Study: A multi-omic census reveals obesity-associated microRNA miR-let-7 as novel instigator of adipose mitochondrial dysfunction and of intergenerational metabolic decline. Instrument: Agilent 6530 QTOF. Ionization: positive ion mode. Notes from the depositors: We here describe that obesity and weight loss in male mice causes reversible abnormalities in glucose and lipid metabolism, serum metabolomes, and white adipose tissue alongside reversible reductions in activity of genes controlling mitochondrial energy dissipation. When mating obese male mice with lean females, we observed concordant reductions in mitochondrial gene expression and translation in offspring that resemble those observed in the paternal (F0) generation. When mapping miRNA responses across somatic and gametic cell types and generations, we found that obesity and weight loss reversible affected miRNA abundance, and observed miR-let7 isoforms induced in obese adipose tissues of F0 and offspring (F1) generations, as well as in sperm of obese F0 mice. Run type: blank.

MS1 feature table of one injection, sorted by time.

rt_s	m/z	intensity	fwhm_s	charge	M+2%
151	130.043	1.2e3	4	-	-
152	196.152	8.7e2	2	-	-
152	95.026	8.6e2	2	-	-
152	290.156	7.4e2	1	-	-
152	133.086	1.8e3	2	-	-
152	45.035	1.6e3	4	-	-
152	144.038	1.4e3	6	-	-
152	191.053	1.0e3	3	-	-
152	136.058	1.0e3	4	-	-
153	236.941	8.9e2	7	-	-
153	191.049	8.2e2	3	-	-
153	120.019	7.8e2	1	-	-
154	944.994	1.2e3	100	-	-
154	236.939	1.0e3	4	-	-
154	143.131	9.1e2	4	-	-
154	100.158	7.7e2	3	-	-
155	184.984	1.5e3	18	-	-
155	183.989	1.3e3	3	-	-
155	156.972	8.3e2	4	-	-
155	230.099	1.1e3	4	-	-
155	186.972	8.1e2	8	-	-
155	96.961	1.0e3	13	-	-
156	223.994	1.9e3	6	-	-
156	142.961	2.1e3	64	-	-
156	143.958	1.1e3	4	-	-
156	123.056	9.4e2	4	-	-
156	102.126	9.1e2	8	-	-
157	716.121	1.6e3	21	-	-
157	391.286	9.6e2	6	-	-
157	88.510	7.9e2	4	-	-
157	138.964	9.0e2	11	-	-
157	142.088	7.5e2	8	-	-
157	263.076	3.0e3	127	-	-
157	109.944	8.2e2	3	-	-
157	82.023	7.8e2	12	-	-
158	694.141	2.1e3	5	-	-
158	194.116	1.4e3	6	-	-
158	234.948	9.0e2	5	-	-
158	146.068	1.0e3	5	-	-
159	158.104	8.2e2	3	-	-
159	247.945	7.5e2	5	-	-
159	167.012	2.5e3	108	-	-
159	143.959	9.3e2	7	-	-
159	100.157	9.6e2	10	-	-
160	142.053	1.2e3	3	-	-
160	140.963	1.3e3	41	-	-
160	143.994	8.8e2	10	-	-
160	201.003	1.4e3	5	-	-
161	144.036	1.6e3	16	-	-
161	156.045	1.6e3	5	-	-
161	234.951	1.0e3	6	-	-
161	42.035	3.2e3	5	-	-
161	61.066	2.0e3	4	-	-
161	180.990	1.6e3	21	-	-
161	142.089	7.9e2	2	-	-
161	123.058	9.3e2	3	-	-
161	144.980	7.3e2	6	-	-
162	89.007	7.5e2	7	-	-
162	60.047	1.1e3	16	-	-
162	132.003	8.0e2	6	-	-
162	102.124	7.5e2	7	-	-
163	193.929	9.2e2	15	-	-
163	151.035	1.5e3	44	-	-
163	102.091	9.8e2	6	-	-
163	158.103	7.8e2	7	-	-
164	101.078	1.5e3	44	-	-
164	172.954	8.5e2	5	-	-
164	142.088	8.7e2	9	-	-
165	257.967	1.3e3	29	-	-
165	230.099	1.2e3	3	-	-
165	146.070	1.1e3	9	-	-
165	199.027	8.8e2	6	-	-
165	225.995	8.7e2	6	-	-
165	156.969	7.9e2	3	-	-
165	178.139	1.8e3	2	-	-
165	287.888	1.0e3	16	-	-
165	152.024	7.6e2	6	-	-
166	184.986	1.6e3	11	-	-
166	194.117	1.4e3	10	-	-
166	224.126	1.1e3	14	-	-
166	136.055	1.6e3	15	-	-
167	178.133	1.3e3	2	-	-
167	142.055	1.3e3	13	-	-
167	200.995	8.4e2	25	-	-
167	178.989	7.9e2	2	-	-
167	225.999	7.5e2	4	-	-
168	143.994	8.5e2	12	-	-
168	144.983	7.4e2	8	-	-
168	186.977	7.3e2	2	-	-
168	60.050	9.6e2	3	-	-
168	88.509	8.3e2	3	-	-
168	101.113	7.4e2	3	-	-
169	143.959	1.0e3	32	-	-
169	171.992	8.3e2	10	-	-
169	151.096	8.2e2	6	-	-
169	149.986	1.4e3	23	-	-
170	145.037	1.1e3	18	-	-
170	156.043	1.3e3	6	-	-
170	236.940	9.2e2	10	-	-
171	144.040	1.3e3	2	-	-
171	151.094	7.6e2	2	-	-
171	128.067	8.7e2	7	-	-
171	197.999	7.3e2	6	-	-
172	89.008	7.4e2	7	-	-
172	139.965	2.4e3	40	-	-
172	224.127	9.9e2	7	-	-
172	122.141	8.8e2	3	-	-
174	136.052	1.5e3	4	-	-
174	413.262	7.2e2	9	-	-
174	159.003	2.7e3	8	-	-
174	109.947	9.3e2	17	-	-
174	183.987	1.7e3	8	-	-
175	234.132	1.2e3	2	-	-
175	234.951	9.6e2	8	-	-
175	208.943	7.9e2	2	-	-
175	186.974	9.3e2	3	-	-
175	183.094	7.8e2	8	-	-
176	156.044	1.7e3	21	-	-
176	82.022	1.0e3	5	-	-
176	151.095	8.4e2	2	-	-
176	123.099	8.3e2	2	-	-
176	123.056	8.3e2	6	-	-
176	184.984	1.7e3	13	-	-
176	391.283	1.1e3	30	-	-
176	152.026	7.7e2	10	-	-
176	172.960	7.7e2	5	-	-
176	144.035	1.5e3	6	-	-
177	236.941	7.7e2	6	-	-
177	142.961	1.9e3	18	-	-
178	159.006	1.9e3	3	-	-
178	186.977	7.6e2	8	-	-
178	130.046	1.3e3	3	-	-
179	223.994	2.7e3	31	-	-
179	136.055	1.5e3	12	-	-
180	197.998	9.6e2	9	-	-
180	101.079	1.7e3	14	-	-
180	236.937	9.6e2	4	-	-
181	151.033	1.6e3	3	-	-
181	149.987	1.3e3	12	-	-
181	145.036	1.2e3	8	-	-
181	60.986	7.7e2	6	-	-
181	60.048	1.2e3	10	-	-
181	224.127	9.4e2	4	-	-
182	144.035	1.6e3	3	-	-
182	100.933	8.0e2	12	-	-
182	195.119	8.3e2	5	-	-
182	199.028	7.9e2	12	-	-
182	152.027	7.6e2	7	-	-
183	142.055	1.4e3	12	-	-
183	178.122	1.4e3	14	-	-
183	145.035	1.1e3	6	-	-
183	100.156	9.1e2	3	-	-
183	224.124	8.9e2	4	-	-
183	142.086	8.6e2	5	-	-
183	195.994	1.8e3	86	-	-
183	180.991	1.3e3	2	-	-
183	89.009	9.8e2	3	-	-
184	207.983	1.8e3	5	-	-
184	132.004	9.3e2	9	-	-
184	193.932	7.8e2	3	-	-
184	257.967	1.2e3	15	-	-
184	143.993	1.0e3	4	-	-
184	303.016	7.8e2	25	-	-
185	181.988	1.2e3	8	-	-
185	193.928	8.6e2	4	-	-
186	130.966	1.2e3	17	-	-
186	144.981	7.6e2	7	-	-
186	132.104	7.4e2	4	-	-
186	287.891	1.1e3	11	-	-
187	236.940	8.1e2	14	-	-
187	142.962	1.8e3	30	-	-
188	90.007	1.4e3	2	-	-
188	149.985	1.1e3	3	-	-
188	143.992	8.8e2	7	-	-
189	115.075	9.7e2	4	-	-
189	89.005	8.7e2	3	-	-
190	199.987	9.4e2	7	-	-
190	198.109	8.5e2	4	-	-
190	199.031	8.8e2	3	-	-
190	156.969	7.4e2	8	-	-
191	144.036	1.5e3	10	-	-
191	193.928	1.0e3	6	-	-
191	287.889	9.7e2	21	-	-
191	217.106	8.4e2	8	-	-
191	139.966	1.6e3	2	-	-
191	60.046	1.2e3	9	-	-
191	413.263	7.7e2	21	-	-
191	144.034	1.8e3	8	-	-
191	123.057	1.3e3	3	-	-
191	198.002	9.5e2	6	-	-
191	158.104	7.8e2	8	-	-
191	152.029	7.5e2	2	-	-
192	145.038	9.4e2	9	-	-
192	172.957	9.8e2	50	-	-
192	294.017	9.4e2	3	-	-
193	140.962	1.4e3	12	-	-
193	138.965	1.1e3	8	-	-
193	144.985	8.1e2	7	-	-
193	110.010	2.2e3	48	-	-
193	90.010	1.4e3	5	-	-
